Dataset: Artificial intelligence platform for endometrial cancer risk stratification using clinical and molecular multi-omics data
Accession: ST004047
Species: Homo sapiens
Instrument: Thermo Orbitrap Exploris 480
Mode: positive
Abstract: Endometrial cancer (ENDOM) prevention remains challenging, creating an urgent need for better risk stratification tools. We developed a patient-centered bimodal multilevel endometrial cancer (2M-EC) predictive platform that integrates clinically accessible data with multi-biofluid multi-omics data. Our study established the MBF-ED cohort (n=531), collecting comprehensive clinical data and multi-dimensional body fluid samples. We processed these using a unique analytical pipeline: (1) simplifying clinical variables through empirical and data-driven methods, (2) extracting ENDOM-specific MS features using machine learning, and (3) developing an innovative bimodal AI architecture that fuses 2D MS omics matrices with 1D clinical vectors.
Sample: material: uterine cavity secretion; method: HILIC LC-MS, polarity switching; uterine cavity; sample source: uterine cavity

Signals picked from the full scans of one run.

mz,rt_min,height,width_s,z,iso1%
1047.877,6.73,6.1e5,3,-,-
769.977,6.73,5.2e5,3,-,-
314.020,6.73,4.6e5,5,-,-
254.983,6.74,2.5e6,18,-,-
268.984,6.74,1.6e6,15,-,-
242.962,6.74,1.4e6,17,-,-
941.913,6.74,1.4e6,4,-,-
687.975,6.74,1.3e6,5,-,-
694.380,6.74,1.0e6,5,-,-
670.419,6.74,9.7e5,4,-,-
200.068,6.74,9.4e5,7,-,-
899.388,6.74,9.1e5,3,2,69
547.415,6.74,8.6e5,4,-,-
752.422,6.74,8.1e5,3,-,-
168.099,6.74,8.0e5,4,-,-
641.397,6.74,7.8e5,4,-,-
333.955,6.74,7.1e5,19,-,-
682.400,6.74,6.6e5,5,-,-
846.405,6.74,6.6e5,7,-,-
515.033,6.74,6.5e5,14,-,-
304.026,6.74,6.3e5,13,-,-
269.023,6.74,6.0e5,5,-,-
870.031,6.74,6.0e5,3,-,-
430.929,6.74,4.7e5,7,-,-
200.974,6.74,4.2e5,5,-,-
120.966,6.75,2.1e6,15,-,-
366.975,6.75,1.7e6,13,-,-
660.907,6.75,1.3e6,16,-,-
686.437,6.75,6.5e5,3,-,-
926.025,6.75,5.1e5,10,-,-
308.933,6.76,4.0e6,18,-,-
448.978,6.76,2.9e6,14,-,-
554.942,6.76,1.9e6,15,-,-
269.018,6.76,1.3e6,17,-,-
718.948,6.76,1.2e6,11,-,-
187.006,6.76,9.0e5,13,-,-
128.960,6.76,6.9e5,7,-,-
629.417,6.76,5.5e5,3,-,-
120.003,6.76,5.2e5,12,-,-
800.345,6.76,5.1e5,5,-,-
178.009,6.77,4.7e6,7,-,-
530.981,6.77,2.4e6,12,-,-
156.948,6.77,1.5e6,8,-,-
78.956,6.77,1.3e6,11,-,-
427.950,6.77,9.9e5,6,-,-
633.966,6.77,9.2e5,6,-,-
882.953,6.77,7.8e5,3,-,-
797.970,6.77,7.7e5,5,-,-
906.916,6.77,7.6e5,15,-,-
739.926,6.77,7.4e5,8,-,-
402.957,6.77,5.9e5,5,-,-
681.018,6.77,5.5e5,3,-,-
879.975,6.77,5.2e5,4,-,-
387.958,6.78,1.6e6,7,-,-
469.961,6.78,1.5e6,9,-,-
332.895,6.78,1.4e6,12,-,-
704.979,6.78,1.3e6,13,-,-
135.003,6.78,1.2e6,17,-,-
551.964,6.78,1.1e6,7,-,-
305.955,6.78,1.1e6,5,-,-
445.999,6.78,9.8e5,6,-,-
612.984,6.78,9.7e5,15,-,-
800.951,6.78,9.2e5,15,-,-
321.986,6.78,8.4e5,6,-,-
575.923,6.78,8.0e5,5,-,-
528.002,6.78,7.8e5,6,-,-
442.950,6.78,6.0e5,16,-,-
741.843,6.78,5.1e5,3,-,-
729.861,6.78,5.1e5,3,-,-
281.994,6.79,4.7e6,7,-,-
239.983,6.79,1.9e6,6,-,-
320.954,6.79,1.2e6,8,-,-
496.901,6.79,1.1e6,20,-,-
766.871,6.79,9.9e5,18,-,-
684.868,6.79,9.5e5,19,-,-
345.947,6.79,9.1e5,5,-,-
848.875,6.79,8.6e5,15,-,-
728.942,6.79,8.6e5,12,-,-
278.944,6.79,8.1e5,14,-,-
484.960,6.79,6.6e5,5,-,-
524.953,6.79,6.5e5,12,-,-
403.989,6.79,5.8e5,3,-,-
804.380,6.79,5.5e5,5,-,-
227.991,6.81,1.2e6,18,-,-
472.939,6.81,1.2e6,15,-,-
104.988,6.81,1.1e6,17,-,-
390.936,6.81,9.8e5,18,-,-
821.932,6.81,8.4e5,8,-,-
238.952,6.81,7.0e5,6,-,-
493.922,6.81,5.5e5,5,-,-
1010.749,6.81,5.4e5,5,-,-
775.359,6.81,5.3e5,5,-,-
721.877,6.82,2.5e6,14,-,-
578.903,6.82,1.2e6,12,-,-
1160.912,6.82,1.1e6,13,-,-
363.996,6.82,8.4e5,6,-,-
715.457,6.82,6.8e5,8,-,-
536.893,6.82,6.5e5,9,-,-
763.891,6.82,6.2e5,5,-,-
766.928,6.83,2.7e6,17,-,-
755.956,6.83,2.0e6,9,-,-
636.946,6.83,1.8e6,14,-,-
897.862,6.83,1.4e6,11,-,-
553.168,6.83,1.3e6,5,-,-
567.989,6.83,1.3e6,9,-,-
824.970,6.83,1.2e6,14,-,-
772.109,6.83,1.1e6,7,-,-
545.888,6.83,1.0e6,16,-,-
824.913,6.83,1.0e6,13,-,-
447.108,6.83,9.4e5,11,-,-
919.962,6.83,7.9e5,9,-,-
378.069,6.83,7.8e5,7,-,-
705.901,6.83,7.2e5,5,-,-
106.997,6.83,7.0e5,17,-,-
562.901,6.83,6.8e5,11,-,-
71.660,6.83,6.7e5,16,-,-
411.919,6.83,6.0e5,4,-,-
618.896,6.83,6.0e5,20,-,-
466.911,6.83,5.3e5,14,-,-
244.954,6.83,4.2e5,7,-,-
948.984,6.84,5.0e6,13,1,26
996.905,6.84,3.4e6,13,-,-
714.954,6.84,2.0e6,10,-,-
615.912,6.84,2.0e6,13,-,-
608.104,6.84,1.9e6,9,-,-
762.877,6.84,1.9e6,13,2,49
550.949,6.84,1.8e6,11,-,-
236.993,6.84,1.8e6,8,-,-
627.891,6.84,1.8e6,16,-,-
619.197,6.84,1.7e6,6,-,-
926.883,6.84,1.5e6,8,-,-
673.954,6.84,1.5e6,11,2,45
533.910,6.84,1.5e6,16,-,-
1007.025,6.84,1.4e6,6,-,-
984.924,6.84,1.2e6,8,-,-
657.415,6.84,1.2e6,7,-,-
955.903,6.84,1.1e6,11,-,-
526.987,6.84,1.1e6,8,-,-
950.844,6.84,9.8e5,12,-,-
792.400,6.84,9.5e5,11,2,63
366.108,6.84,8.3e5,19,-,-
915.402,6.84,8.3e5,7,-,-
715.968,6.84,8.2e5,7,-,-
823.846,6.84,8.0e5,9,-,-
710.397,6.84,7.5e5,12,-,-
978.856,6.84,7.2e5,14,-,-
756.458,6.84,7.0e5,10,-,-
1037.907,6.84,6.2e5,12,-,-
874.402,6.84,6.2e5,7,-,-
809.440,6.84,6.1e5,12,-,-
89.883,6.84,5.7e5,9,-,-
857.361,6.84,5.4e5,5,-,-
604.433,6.84,4.9e5,9,-,-
310.025,6.84,4.4e5,4,-,-
644.897,6.84,3.9e5,5,-,-
972.945,6.85,4.7e6,13,1,25
843.019,6.85,3.8e6,13,1,26
697.915,6.85,3.2e6,12,-,-
685.932,6.85,3.0e6,8,-,-
267.045,6.85,2.8e6,11,-,-
1030.987,6.85,2.6e6,6,-,-
767.936,6.85,2.6e6,11,-,-
280.977,6.85,2.5e6,9,-,-
1054.948,6.85,2.4e6,12,1,34
472.997,6.85,2.3e6,17,-,-
742.967,6.85,2.3e6,16,1,63
1078.908,6.85,2.2e6,9,-,-
820.919,6.85,2.0e6,9,-,-
1044.829,6.85,1.8e6,15,-,-
690.107,6.85,1.8e6,8,-,-
861.920,6.85,1.7e6,8,-,-
591.951,6.85,1.6e6,11,-,-
189.000,6.85,1.5e6,16,-,-
608.990,6.85,1.5e6,7,-,-
825.976,6.85,1.3e6,5,-,-
943.925,6.85,1.3e6,10,-,-
661.970,6.85,1.2e6,13,-,-
86.097,6.85,1.1e6,7,-,-
500.991,6.85,1.0e6,9,-,-
986.787,6.85,9.7e5,15,-,-
751.399,6.85,9.7e5,9,-,-
921.824,6.85,9.7e5,13,-,-
1136.951,6.85,9.5e5,13,-,-
700.900,6.85,9.1e5,8,-,-
850.442,6.85,8.5e5,7,-,-
1021.870,6.85,7.3e5,7,-,-
768.438,6.85,7.2e5,8,-,-
833.402,6.85,7.2e5,13,-,-
78.109,6.85,7.1e5,14,-,-
418.988,6.85,6.9e5,15,-,-
690.993,6.85,6.6e5,5,-,-
349.048,6.85,6.3e5,9,-,-
930.878,6.85,6.2e5,13,-,-
1049.888,6.85,5.9e5,10,-,-
907.979,6.85,5.6e5,9,-,-
96.332,6.85,4.3e5,7,-,-
505.168,6.85,4.2e5,4,-,-
509.948,6.86,2.5e6,3,-,-
791.897,6.86,2.5e6,13,1,24
390.994,6.86,2.5e6,16,-,-
